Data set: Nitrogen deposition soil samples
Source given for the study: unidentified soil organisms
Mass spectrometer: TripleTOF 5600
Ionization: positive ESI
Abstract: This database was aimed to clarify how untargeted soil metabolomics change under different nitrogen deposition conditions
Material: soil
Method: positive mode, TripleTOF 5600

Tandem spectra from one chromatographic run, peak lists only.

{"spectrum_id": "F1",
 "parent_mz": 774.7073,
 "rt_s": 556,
 "peak_list": [[74.0985,31.4],[125.1293,2.0],[153.0892,2.2],[227.1422,2.6],[355.3065,3.3],[384.3231,21.7],[401.3357,3.5],[401.3525,23.9],[409.3522,2.4],[411.3572,17.1],[411.3765,2.4],[665.5961,82.5],[666.6167,3.0],[683.5693,4.6],[683.5993,17.5],[683.6233,4.6],[701.5776,9.3],[701.6223,69.3],[739.4578,4.8],[739.5891,7.1],[774.7029,100.0]]}

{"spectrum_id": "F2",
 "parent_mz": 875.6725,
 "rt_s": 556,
 "peak_list": [[116.9660,2.9],[195.0346,17.4],[364.3528,4.2],[381.3820,11.6],[411.3436,2.5],[475.2944,2.7],[645.6257,100.0],[659.5753,3.2],[663.6339,27.0],[681.6533,67.4],[681.7186,3.3],[840.6258,5.4],[875.6832,16.1]]}

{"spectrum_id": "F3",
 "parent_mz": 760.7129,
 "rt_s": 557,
 "peak_list": [[355.2982,4.3],[384.3259,35.0],[401.3502,34.0],[665.5953,100.0],[666.5886,2.5],[683.5969,17.9],[683.6399,2.1],[701.6116,55.0],[702.6086,2.2]]}

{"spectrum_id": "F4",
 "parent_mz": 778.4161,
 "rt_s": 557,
 "peak_list": [[80.0518,15.4],[119.0855,39.6],[297.0871,13.7],[355.0710,35.0],[384.3229,74.1],[395.2080,10.5],[395.3780,7.9],[431.2232,33.1],[563.2838,15.7],[565.2988,30.0],[591.4542,12.9],[665.5881,12.0],[665.6152,8.6],[699.3785,100.0],[715.4982,7.1],[725.5604,25.0],[743.5579,10.8],[760.5108,14.6],[760.5825,25.6],[761.5010,11.0],[761.5925,18.3],[778.4276,50.0]]}

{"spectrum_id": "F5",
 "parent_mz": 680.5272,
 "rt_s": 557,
 "peak_list": [[86.0973,2.2],[100.1126,2.5],[217.1562,4.2],[284.2932,3.7],[310.3106,2.4],[330.2371,2.2],[339.2932,2.8],[364.3605,7.3],[381.3831,30.3],[447.3579,5.4],[564.4351,4.3],[598.4396,3.0],[627.4788,2.3],[644.6058,4.0],[644.6290,2.1],[645.4439,2.1],[645.5344,2.5],[645.6295,100.0],[662.5372,2.2],[662.5981,2.1],[663.5008,15.9],[663.6396,23.9]]}

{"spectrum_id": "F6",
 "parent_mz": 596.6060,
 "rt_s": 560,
 "peak_list": [[83.0859,2.2],[95.0855,2.0],[276.2773,4.9],[277.2798,3.3],[284.2966,27.0],[285.2987,100.0],[286.3018,79.8],[287.3022,33.2],[293.2838,2.1],[294.2899,4.7],[295.2902,6.2],[296.2910,2.9],[310.3151,10.4],[311.3146,28.7],[312.3170,39.2],[313.3219,12.8]]}

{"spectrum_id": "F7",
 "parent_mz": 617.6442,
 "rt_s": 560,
 "peak_list": [[284.3015,43.9],[285.2952,55.1],[286.2994,80.4],[287.2945,3.2],[306.2727,13.1],[307.2685,3.3],[308.2757,3.3],[308.2881,19.7],[310.3114,29.6],[312.3275,3.3],[332.2950,100.0],[333.2819,15.4],[333.3013,39.2],[334.2938,20.3],[334.3119,25.6],[599.4935,9.2],[599.5067,27.5],[599.5275,13.7]]}

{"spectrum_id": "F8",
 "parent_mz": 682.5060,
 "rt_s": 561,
 "peak_list": [[100.1118,4.4],[310.3102,4.0],[364.3558,5.6],[365.3586,6.1],[381.3839,13.6],[382.3873,24.8],[646.6303,100.0],[664.6393,26.6]]}

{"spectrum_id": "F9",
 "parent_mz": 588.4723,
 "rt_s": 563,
 "peak_list": [[69.0725,9.8],[95.0873,12.9],[105.0657,9.0],[107.0884,12.2],[123.1165,19.6],[145.1222,14.2],[149.0244,100.0],[205.0862,33.4],[251.1812,14.0],[277.2093,14.7],[279.1513,9.8],[279.1637,29.5],[284.2951,44.6],[306.2802,20.6],[313.2331,39.0],[493.3743,58.8],[493.3974,9.8],[534.4933,27.2],[552.4347,13.8],[552.4845,13.8],[553.4786,10.4],[571.4008,42.2]]}

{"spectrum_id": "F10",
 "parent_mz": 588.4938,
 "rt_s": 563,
 "peak_list": [[57.0737,4.5],[89.0628,17.0],[117.0949,6.5],[121.1040,6.6],[149.0250,100.0],[205.0883,30.0],[223.0922,13.4],[251.1849,9.5],[279.1584,20.0],[279.1748,15.0],[339.2942,22.1],[493.3818,43.2],[493.4000,20.0],[552.4944,52.8],[553.4551,42.3],[570.5119,21.5],[588.4947,50.9]]}

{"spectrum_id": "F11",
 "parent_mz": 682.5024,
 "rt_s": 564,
 "peak_list": [[86.0968,2.3],[100.1123,4.0],[133.0653,2.4],[245.1860,2.3],[310.3069,3.0],[364.3544,5.4],[365.3574,5.3],[381.3826,18.5],[382.3856,22.1],[421.3413,2.8],[552.4278,2.8],[646.6258,100.0],[664.6377,21.8],[665.5114,9.2]]}

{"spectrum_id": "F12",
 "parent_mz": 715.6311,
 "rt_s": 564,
 "peak_list": [[100.1116,3.0],[131.0842,2.5],[163.0702,2.1],[307.1487,2.5],[310.3221,2.5],[365.3521,2.0],[365.3706,3.8],[367.2931,2.1],[381.3867,20.1],[382.3914,18.1],[384.3232,13.6],[395.3355,2.1],[398.3388,17.0],[401.3549,17.5],[415.3552,5.4],[415.3766,7.6],[646.6218,24.5],[646.6620,6.4],[679.6038,100.0],[697.6204,16.1],[715.6255,18.1]]}

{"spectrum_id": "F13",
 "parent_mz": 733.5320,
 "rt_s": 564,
 "peak_list": [[280.2632,7.3],[385.3242,2.9],[398.3480,4.2],[402.3519,6.4],[406.3824,3.8],[424.3380,2.2],[424.3817,3.9],[429.3879,3.5],[449.3322,2.7],[666.6023,9.0],[680.5965,2.2],[680.6210,13.8],[698.6008,3.9],[698.6530,2.8],[702.6113,5.1],[715.6234,2.6],[716.6154,3.7],[716.6578,2.3],[723.5967,100.0]]}

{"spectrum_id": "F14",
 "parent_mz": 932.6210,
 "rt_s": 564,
 "peak_list": [[259.1705,100.0],[294.2836,6.3],[310.3080,58.1],[311.3095,31.3],[313.2670,6.5],[341.1948,6.8],[604.4294,15.0],[605.4422,24.1],[620.6014,39.6],[623.3827,6.1],[623.4462,12.2],[623.4903,18.3],[648.6580,21.8],[803.4777,13.9],[859.5104,21.5],[897.5831,7.3],[897.5960,16.5],[897.6517,22.0],[897.7216,7.3],[915.5794,37.0],[915.6179,33.3],[932.6294,7.5]]}

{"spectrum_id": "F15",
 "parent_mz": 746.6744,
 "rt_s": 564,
 "peak_list": [[105.0680,4.0],[131.0861,3.6],[201.1609,3.0],[310.3112,2.8],[355.3054,14.3],[384.3268,52.4],[401.3499,55.8],[412.3560,3.2],[437.3439,6.6],[437.3867,2.2],[665.5924,100.0],[683.5953,8.2],[683.6204,14.3],[683.6602,4.1],[693.6288,8.3],[693.6493,4.1],[701.6149,38.7],[746.6705,6.4]]}

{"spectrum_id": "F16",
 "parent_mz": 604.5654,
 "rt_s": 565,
 "peak_list": [[69.0730,2.8],[81.0689,4.2],[83.0883,4.9],[95.0853,3.9],[97.1018,4.0],[107.0866,3.3],[109.1016,3.6],[111.1151,2.5],[123.1184,2.8],[135.1185,3.5],[156.1351,2.6],[177.1263,5.0],[207.0972,6.5],[212.2042,3.5],[223.2028,2.7],[263.1659,8.0],[275.2756,13.1],[284.2939,76.0],[293.2814,21.4],[309.3528,4.0],[310.3125,100.0],[475.2329,5.2]]}

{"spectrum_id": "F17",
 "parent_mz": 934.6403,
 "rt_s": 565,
 "peak_list": [[415.1747,17.5],[471.2348,14.5],[527.2955,36.0],[563.2307,13.5],[581.2399,20.7],[583.3602,8.5],[619.2858,10.8],[637.2976,22.4],[675.3481,19.3],[675.3791,4.2],[693.3573,39.3],[731.3865,8.7],[731.4213,23.2],[749.4255,53.4],[787.4772,4.5],[805.4675,8.3],[805.4922,12.6],[861.5280,5.9],[881.6219,4.5],[899.5880,4.5],[899.6155,4.0],[934.6403,100.0]]}

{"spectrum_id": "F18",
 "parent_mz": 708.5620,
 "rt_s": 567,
 "peak_list": [[86.0971,15.1],[199.1808,4.0],[200.1650,3.5],[227.1748,5.6],[245.1858,37.2],[310.3047,7.5],[358.2721,7.8],[419.3603,15.5],[420.3704,3.3],[427.2661,3.0],[447.3547,36.6],[464.3786,8.7],[465.3524,3.3],[465.3698,5.4],[560.4443,6.8],[578.4500,30.3],[663.5027,8.0],[663.5427,7.6],[673.5256,4.4],[690.5666,3.8],[691.5331,100.0],[692.5433,3.1]]}

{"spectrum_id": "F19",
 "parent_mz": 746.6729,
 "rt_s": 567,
 "peak_list": [[355.2876,2.9],[367.2997,2.8],[384.3287,26.7],[401.3546,18.1],[412.3654,3.0],[665.5895,64.9],[683.6114,13.3],[693.6228,5.5],[693.6396,17.5],[701.6196,49.1],[711.6604,3.0],[723.6011,100.0],[729.6201,2.2],[729.6594,3.3],[729.6821,2.2],[746.6650,9.3]]}

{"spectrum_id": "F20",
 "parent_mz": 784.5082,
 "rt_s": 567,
 "peak_list": [[135.1167,6.4],[145.0667,8.1],[293.2811,8.5],[310.3089,100.0],[325.1950,10.8],[355.3064,7.5],[384.3238,10.8],[401.3598,6.0],[423.3308,6.2],[423.3650,6.2],[457.3286,7.5],[473.3165,7.6],[474.3134,16.3],[475.3147,7.6],[475.3391,23.8],[475.3531,19.6],[713.5670,18.0],[731.5738,14.8],[749.5603,23.2],[749.6062,6.1],[766.5903,13.8],[784.5144,81.4]]}

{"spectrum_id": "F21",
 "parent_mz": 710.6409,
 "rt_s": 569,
 "peak_list": [[86.0978,4.8],[310.3087,8.7],[365.3699,5.5],[382.3833,5.7],[383.3347,13.6],[392.3938,4.6],[400.3264,4.6],[401.2260,7.0],[401.3413,100.0],[410.4159,7.1],[427.3463,4.8],[552.4283,5.4],[665.4938,6.0],[674.6275,4.5],[674.6631,62.6],[675.5186,10.5],[692.5771,4.6],[692.6038,7.6],[692.6645,20.5],[692.7078,10.7],[693.5222,12.2],[693.5487,9.1]]}

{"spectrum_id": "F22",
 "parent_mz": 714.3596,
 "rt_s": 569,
 "peak_list": [[71.0881,24.3],[107.0475,39.7],[133.0671,44.3],[145.0689,75.1],[147.0876,58.2],[163.0756,98.0],[175.0736,38.1],[264.2686,46.8],[269.1217,47.2],[310.3055,33.8],[354.3193,54.2],[405.2204,57.9],[405.3333,57.9],[405.3725,38.7],[660.5966,24.7],[661.5009,24.7],[661.5735,24.7],[678.6031,100.0],[696.5365,76.0],[696.6129,50.6],[697.5423,76.0],[714.3530,89.7]]}

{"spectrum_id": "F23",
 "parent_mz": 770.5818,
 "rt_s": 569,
 "peak_list": [[80.0510,21.1],[86.0992,18.6],[95.0843,26.6],[147.1149,17.6],[159.1152,27.5],[227.1769,38.4],[310.3120,28.8],[386.3365,100.0],[386.3552,35.7],[439.3538,30.5],[447.3344,23.1],[447.3636,30.8],[461.3242,23.4],[461.3548,54.7],[578.4394,26.2],[691.4700,38.2],[699.4915,28.9],[717.5399,77.9],[717.5977,29.2],[735.5533,29.6],[735.6021,29.6],[770.5706,30.3]]}

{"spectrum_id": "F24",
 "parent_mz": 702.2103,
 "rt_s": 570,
 "peak_list": [[105.0709,2.2],[223.0625,2.6],[266.9985,4.1],[281.0524,4.2],[341.0172,6.2],[355.0703,9.8],[355.2986,2.9],[356.3012,3.1],[371.1011,6.1],[384.3261,13.7],[385.3290,34.6],[401.3529,10.0],[402.3556,26.1],[429.0872,7.7],[445.1179,4.8],[665.5980,7.0],[666.5994,100.0],[667.6050,2.8],[684.6110,19.6]]}

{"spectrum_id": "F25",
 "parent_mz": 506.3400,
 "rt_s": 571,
 "peak_list": [[79.0557,2.6],[80.0489,3.0],[264.2350,3.1],[265.0610,34.1],[321.1241,57.2],[377.1875,100.0],[433.2478,43.6],[471.4280,4.2],[489.2782,2.1],[489.3188,83.2]]}

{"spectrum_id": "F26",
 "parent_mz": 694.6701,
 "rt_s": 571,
 "peak_list": [[97.1015,3.2],[114.0919,2.6],[163.1067,2.1],[163.1464,2.1],[213.1663,4.8],[237.1233,2.5],[275.2739,12.9],[293.2837,12.6],[310.3081,100.0],[412.3558,2.5],[413.3422,6.6],[415.3634,6.7],[658.5810,4.2],[676.5481,6.4],[676.5793,2.1],[676.6896,8.5],[677.4595,6.4],[677.5202,8.5],[694.6659,6.5]]}

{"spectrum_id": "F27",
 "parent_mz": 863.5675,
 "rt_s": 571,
 "peak_list": [[80.0501,100.0],[165.0853,2.3],[219.1740,4.4],[431.1824,6.2],[828.6465,6.8],[863.5573,39.1]]}

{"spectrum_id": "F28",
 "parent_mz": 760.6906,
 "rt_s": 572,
 "peak_list": [[355.2999,4.2],[367.2995,3.6],[384.3223,43.0],[401.3480,37.6],[665.5930,100.0],[666.6002,3.9],[683.5842,5.2],[683.6077,19.9],[701.6118,76.6],[707.5536,2.6]]}

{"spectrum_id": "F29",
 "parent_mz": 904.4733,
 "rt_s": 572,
 "peak_list": [[120.0811,4.5],[157.0731,4.7],[189.1049,4.0],[331.2030,3.8],[364.1662,5.4],[384.3240,10.1],[401.3427,3.3],[460.3286,57.8],[461.3359,7.6],[515.2586,3.2],[525.2194,4.3],[540.2615,6.0],[541.2603,12.6],[542.2520,100.0],[574.2698,3.9],[574.2946,4.2],[607.4098,4.6],[689.3235,43.2],[721.3540,3.8],[872.4428,28.1],[872.4856,4.5],[904.4774,40.3]]}

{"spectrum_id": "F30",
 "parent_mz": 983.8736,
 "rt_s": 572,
 "peak_list": [[105.0704,3.4],[384.3267,22.0],[401.3552,19.7],[460.3224,4.8],[665.5876,100.0],[683.5709,3.0],[683.6230,15.4],[904.6312,5.1],[947.8429,15.6],[965.8231,7.0],[965.8626,20.8]]}

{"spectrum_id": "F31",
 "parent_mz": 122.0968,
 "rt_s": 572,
 "peak_list": [[41.0410,4.0],[53.0394,6.7],[65.0387,3.3],[66.0469,5.2],[67.0426,1.3],[67.0510,2.4],[67.0603,1.2],[77.0390,46.8],[78.0353,3.9],[79.0542,44.9],[80.0488,2.4],[81.0695,5.5],[91.0411,1.7],[92.0508,6.6],[93.0564,5.0],[94.0651,3.8],[104.0507,2.0],[105.0695,4.3],[106.0643,44.6],[107.0725,17.9],[120.0796,15.2],[122.0951,100.0]]}

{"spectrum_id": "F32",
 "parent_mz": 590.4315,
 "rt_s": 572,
 "peak_list": [[102.1292,7.7],[133.0831,3.8],[155.0704,3.6],[173.0786,2.9],[201.1141,3.1],[252.2701,3.5],[291.2200,3.7],[310.3092,3.8],[373.1935,8.4],[374.1122,7.0],[399.1205,2.9],[401.1234,16.0],[401.1366,2.9],[415.1436,100.0],[416.1540,28.2],[431.1780,42.7],[537.4470,5.0],[555.4373,10.3],[572.4841,5.2],[573.2963,30.3],[573.3834,5.2],[590.4295,29.1]]}

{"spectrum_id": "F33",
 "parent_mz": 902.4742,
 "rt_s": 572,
 "peak_list": [[120.0817,3.0],[315.1095,2.6],[331.1972,5.0],[364.1693,6.9],[388.2220,5.0],[441.2893,3.1],[443.3257,5.0],[460.3311,56.9],[461.3442,3.1],[483.2284,3.2],[489.3128,2.4],[515.2709,3.3],[540.2588,100.0],[540.3017,5.2],[572.2847,7.0],[607.3862,5.9],[687.3254,43.5],[849.6238,9.6],[870.4457,79.3],[870.5273,3.2],[884.4683,8.7],[902.4835,30.4]]}

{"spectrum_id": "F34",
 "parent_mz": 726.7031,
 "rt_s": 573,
 "peak_list": [[100.1117,3.4],[149.1347,2.4],[319.2654,2.6],[364.3719,10.2],[367.3558,3.7],[381.3620,3.8],[381.3885,38.7],[427.3740,3.0],[645.5803,11.1],[645.6066,9.4],[645.6317,89.4],[663.6190,20.7],[663.6549,28.8],[673.5207,5.7],[681.6514,100.0],[690.5962,3.8],[691.4966,5.1],[691.5588,7.7],[708.5596,10.4],[708.5848,5.8],[708.6133,10.4],[709.5309,10.3]]}

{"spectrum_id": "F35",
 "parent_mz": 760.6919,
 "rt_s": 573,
 "peak_list": [[355.3037,2.5],[367.3080,4.9],[384.3222,29.3],[401.3505,33.6],[645.6160,5.6],[665.5967,100.0],[683.5961,12.2],[683.6248,8.6],[701.6140,49.2],[702.6035,2.1],[724.5657,2.3],[726.6013,3.1],[760.6886,6.2]]}

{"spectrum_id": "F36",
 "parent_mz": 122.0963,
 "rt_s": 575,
 "peak_list": [[41.0415,3.3],[42.0437,2.0],[51.0242,4.2],[53.0407,4.5],[65.0417,5.6],[66.0465,6.1],[77.0387,30.9],[78.0353,4.8],[79.0544,38.4],[80.0499,4.5],[81.0696,6.1],[82.0686,2.5],[91.0549,1.7],[92.0498,3.2],[93.0581,1.9],[94.0663,3.1],[103.0519,2.8],[105.0687,1.8],[106.0645,32.7],[107.0715,16.1],[120.0793,12.2],[122.0950,100.0]]}

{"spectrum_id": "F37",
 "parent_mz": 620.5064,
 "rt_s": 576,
 "peak_list": [[83.0854,2.1],[95.0861,2.7],[97.1062,2.7],[105.0702,3.0],[109.1006,2.3],[122.1039,2.3],[301.2881,2.0],[310.3131,3.8],[391.3987,2.9],[401.3734,4.1],[419.3871,17.2],[419.4035,4.8],[437.3983,12.7],[493.4198,60.3],[511.4362,37.4],[567.4545,10.4],[585.4234,3.6],[585.4688,100.0],[586.4689,7.2],[602.4700,2.9],[602.5134,2.1]]}

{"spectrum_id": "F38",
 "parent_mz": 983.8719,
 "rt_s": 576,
 "peak_list": [[384.3252,20.3],[401.3490,23.8],[665.5908,100.0],[665.6168,29.0],[683.5930,5.9],[683.6219,11.5],[683.6620,3.5],[947.8276,4.1],[947.8798,4.1],[965.8311,9.6],[965.8684,17.1],[965.9123,2.7],[983.8813,26.0]]}

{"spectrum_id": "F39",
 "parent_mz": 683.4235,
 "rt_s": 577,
 "peak_list": [[309.0858,9.3],[355.0907,10.6],[364.3634,2.3],[365.3568,6.0],[381.3835,10.0],[382.3883,16.3],[383.3807,8.7],[383.4072,4.7],[384.3251,16.1],[401.3536,7.2],[405.1254,15.0],[493.3799,3.1],[629.6361,2.8],[646.6440,3.3],[647.5049,2.7],[647.6308,100.0],[648.6238,4.6],[665.4536,2.7],[665.5448,2.0],[665.5896,26.3],[665.6247,24.1],[683.4185,9.8]]}

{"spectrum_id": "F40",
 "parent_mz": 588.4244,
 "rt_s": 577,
 "peak_list": [[46.0677,81.6],[57.0738,23.7],[81.0750,37.7],[97.0987,20.6],[102.1289,31.7],[105.0716,32.2],[107.0520,43.3],[109.1078,21.9],[147.1200,50.7],[257.1860,33.6],[275.2019,34.7],[279.2339,17.5],[375.2434,60.8],[399.2630,62.7],[517.4104,47.6],[535.4736,96.8],[553.4463,24.6],[570.4398,99.9],[571.3965,25.0],[571.4961,100.0]]}

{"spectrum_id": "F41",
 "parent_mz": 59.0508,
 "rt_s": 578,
 "peak_list": [[41.0447,3.8],[42.0111,6.4],[42.0187,5.2],[43.0210,100.0],[44.0261,2.6],[53.0023,4.3],[54.0101,3.2],[59.0506,4.9]]}

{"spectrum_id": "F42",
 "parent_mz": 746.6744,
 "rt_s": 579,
 "peak_list": [[131.0905,2.7],[355.2989,4.2],[367.2990,4.2],[384.3258,41.5],[400.3332,2.5],[401.3508,41.4],[429.3802,6.7],[566.4801,3.3],[584.4980,2.2],[665.5951,100.0],[666.5755,4.2],[683.5990,25.3],[693.6077,5.5],[693.6368,8.4],[701.6114,70.9],[723.5939,58.4],[724.6016,2.3],[729.6478,9.9]]}

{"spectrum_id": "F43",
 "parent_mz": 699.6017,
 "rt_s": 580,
 "peak_list": [[233.1463,8.5],[246.1834,5.3],[336.2998,16.4],[347.2653,8.3],[382.3174,13.1],[384.3118,21.8],[384.3246,8.8],[384.3324,6.6],[399.3424,12.3],[401.3380,7.8],[401.3640,17.9],[487.3839,7.4],[663.5329,23.0],[663.5695,47.2],[663.5925,31.6],[663.6275,8.6],[681.4620,8.7],[681.5339,14.6],[681.5869,100.0],[681.6298,5.8],[682.5446,14.6],[699.6022,38.3]]}

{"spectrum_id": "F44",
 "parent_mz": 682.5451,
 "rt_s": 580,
 "peak_list": [[100.1128,3.5],[217.1522,3.6],[364.3534,4.7],[365.3558,5.6],[381.3820,11.8],[382.3847,22.0],[383.2391,2.1],[449.3736,4.3],[493.3830,3.4],[550.6317,7.8],[566.4530,2.8],[645.6104,2.8],[646.6238,100.0],[664.6311,26.7],[665.5087,12.1]]}

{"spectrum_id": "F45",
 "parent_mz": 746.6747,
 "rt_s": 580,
 "peak_list": [[355.3030,2.9],[381.3854,6.7],[382.3846,3.5],[384.3251,38.9],[385.3255,2.3],[401.3517,27.8],[412.3583,5.1],[566.4788,3.3],[584.4958,3.1],[646.5982,2.6],[646.6263,2.5],[665.5944,100.0],[666.5768,2.8],[666.6135,4.3],[683.6040,20.2],[693.6227,14.0],[701.6193,50.5],[711.6373,5.7],[729.6509,4.6],[746.6815,3.1]]}

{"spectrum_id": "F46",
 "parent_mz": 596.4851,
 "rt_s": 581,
 "peak_list": [[81.0712,3.8],[95.0855,4.6],[97.1012,3.5],[123.1149,3.6],[147.0653,3.4],[163.1523,2.7],[177.1647,2.5],[207.0338,4.0],[223.0659,6.3],[251.1978,17.4],[281.0519,20.0],[298.3002,2.4],[311.2571,24.7],[325.2321,5.0],[325.2446,9.3],[326.9538,3.4],[341.0145,8.7],[427.3522,7.8],[561.4476,100.0],[578.4678,9.0],[578.5381,6.2],[596.4896,4.6]]}

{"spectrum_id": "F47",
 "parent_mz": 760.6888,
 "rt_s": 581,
 "peak_list": [[355.2965,4.0],[381.3888,4.7],[384.3269,25.9],[401.3504,29.6],[645.6427,5.5],[665.5965,100.0],[666.5786,3.3],[666.6003,2.8],[683.5999,18.2],[701.6180,59.2],[726.5966,3.3],[760.6910,10.4]]}

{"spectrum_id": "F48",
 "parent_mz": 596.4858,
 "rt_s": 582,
 "peak_list": [[83.0905,2.4],[95.0873,3.5],[97.1025,2.6],[109.1017,4.8],[123.1123,2.3],[135.1200,2.8],[217.1901,3.1],[251.1968,10.0],[281.0533,14.4],[299.0686,3.9],[311.2574,28.1],[325.2387,21.3],[326.9493,2.1],[355.0630,2.8],[560.4962,6.4],[561.4473,100.0],[578.4955,6.8],[578.5126,5.0]]}

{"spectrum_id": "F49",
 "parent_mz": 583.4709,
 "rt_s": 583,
 "peak_list": [[149.1280,2.6],[339.2632,7.8],[395.3259,15.9],[397.3392,8.5],[405.3398,6.4],[423.3582,100.0],[565.4849,10.1],[565.5269,2.5],[583.4623,2.6]]}

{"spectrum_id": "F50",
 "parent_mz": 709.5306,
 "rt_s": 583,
 "peak_list": [[100.1145,6.8],[218.1581,2.2],[381.3809,56.0],[409.4139,27.5],[410.2557,6.1],[427.3419,9.4],[427.3697,6.2],[428.3396,3.1],[428.3645,21.9],[439.3364,6.3],[439.3630,25.4],[493.4176,10.1],[673.6564,100.0],[673.6891,11.8],[674.5551,33.4],[674.5975,7.9],[691.5056,23.8],[691.5449,27.8],[691.6613,49.7],[691.6913,8.0],[692.5523,63.7],[709.5295,30.2]]}

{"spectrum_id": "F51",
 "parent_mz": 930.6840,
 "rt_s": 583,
 "peak_list": [[125.0965,22.6],[143.1054,19.8],[157.1199,9.2],[167.1069,9.5],[267.1969,42.1],[277.2115,12.2],[717.4849,9.9],[859.6744,21.6],[877.6035,21.8],[877.6349,65.4],[895.5696,44.0],[895.6373,77.0],[895.6859,33.0],[913.6410,100.0]]}

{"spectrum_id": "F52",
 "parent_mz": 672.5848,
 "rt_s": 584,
 "peak_list": [[105.0736,21.1],[107.0491,30.6],[109.1062,18.8],[111.1142,12.2],[121.1002,8.5],[133.0634,11.9],[171.1114,10.1],[175.1166,10.2],[203.1796,18.3],[335.2181,14.1],[340.3007,14.2],[385.2557,10.1],[411.3607,10.4],[619.5220,25.6],[636.5463,19.5],[636.5806,51.9],[637.4971,38.9],[637.5149,64.9],[637.5481,51.9],[654.4667,13.2],[655.4620,29.6],[672.5868,100.0]]}

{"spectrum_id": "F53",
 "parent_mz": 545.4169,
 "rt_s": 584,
 "peak_list": [[81.0697,6.2],[95.0885,5.3],[121.1009,3.0],[147.1132,3.3],[191.1855,3.8],[211.2529,4.0],[291.1915,3.5],[510.4379,3.1],[527.4526,25.1],[545.4130,100.0]]}

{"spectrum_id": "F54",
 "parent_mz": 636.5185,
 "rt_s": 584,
 "peak_list": [[102.1318,2.2],[105.0696,8.9],[121.1032,7.2],[158.1573,5.5],[321.2393,11.7],[413.3582,4.4],[449.3307,18.5],[583.5011,31.6],[601.4573,21.4],[601.4780,5.3],[618.4836,27.1],[618.5890,10.8],[619.4876,100.0],[619.5218,48.8]]}

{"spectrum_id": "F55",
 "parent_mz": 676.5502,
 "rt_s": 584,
 "peak_list": [[80.0512,45.3],[117.0895,6.1],[123.1198,6.3],[181.1231,30.4],[280.2651,18.9],[308.1313,79.2],[399.3588,33.8],[547.4630,26.4],[623.5204,28.2],[641.4673,42.8],[641.4906,100.0],[641.5729,28.6],[659.4928,86.9]]}

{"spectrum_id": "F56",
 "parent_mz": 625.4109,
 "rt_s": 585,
 "peak_list": [[57.0723,4.3],[79.0562,10.1],[81.0744,5.1],[93.0760,7.3],[103.0553,15.3],[105.0690,100.0],[189.1219,15.6],[308.2859,39.7],[334.2347,27.6],[363.0986,57.5],[364.1010,10.8],[572.4282,18.0],[607.4265,18.6],[607.5432,9.3]]}

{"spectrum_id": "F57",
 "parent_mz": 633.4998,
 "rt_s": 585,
 "peak_list": [[93.0691,4.0],[107.0880,6.5],[147.1158,2.5],[157.1066,7.9],[159.1126,13.2],[209.0814,3.0],[211.0949,6.1],[243.2249,9.8],[396.3711,16.7],[411.3676,4.2],[412.3609,21.3],[573.4508,5.0],[580.4447,10.1],[598.4595,30.8],[633.4978,100.0]]}

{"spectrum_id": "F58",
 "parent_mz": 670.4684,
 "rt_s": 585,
 "peak_list": [[105.0711,58.3],[119.0875,33.5],[129.0550,13.3],[311.2702,15.5],[339.2850,16.1],[385.2942,100.0],[387.3499,17.3],[423.3801,36.1],[425.3614,18.1],[505.3401,26.3],[590.5077,21.3],[617.4924,29.1],[617.5126,32.7],[617.5705,29.1],[625.4035,58.5],[634.5585,36.8],[635.4946,29.5],[652.5399,22.4],[652.5814,56.0],[653.4133,22.4],[653.4927,22.4],[670.4758,94.4]]}

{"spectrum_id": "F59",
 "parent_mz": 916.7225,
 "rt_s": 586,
 "peak_list": [[157.1039,12.5],[211.1554,10.9],[255.1740,16.0],[273.1801,12.4],[273.1906,8.3],[439.3168,31.4],[617.4951,18.6],[737.6050,33.9],[755.6163,34.3],[755.6504,20.6],[799.6172,77.0],[799.6422,42.4],[831.6185,36.0],[831.6451,86.4],[831.6890,28.6],[845.6017,14.5],[863.5709,14.7],[863.6802,66.0],[880.6365,100.0],[898.7375,29.9],[899.6121,22.5],[916.7152,41.6]]}

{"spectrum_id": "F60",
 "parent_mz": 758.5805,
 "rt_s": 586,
 "peak_list": [[80.0505,14.2],[86.0995,9.2],[185.1662,9.4],[213.1623,5.0],[231.1713,34.7],[344.2606,6.4],[393.3271,10.3],[401.3512,5.2],[421.3762,8.8],[421.3929,13.3],[449.3661,15.5],[449.3865,15.6],[453.3516,9.2],[467.3933,9.3],[566.4570,24.7],[566.4875,6.2],[679.4949,12.5],[679.5388,100.0],[722.6824,4.6],[723.5067,16.3],[740.5568,9.4],[758.5850,40.4]]}
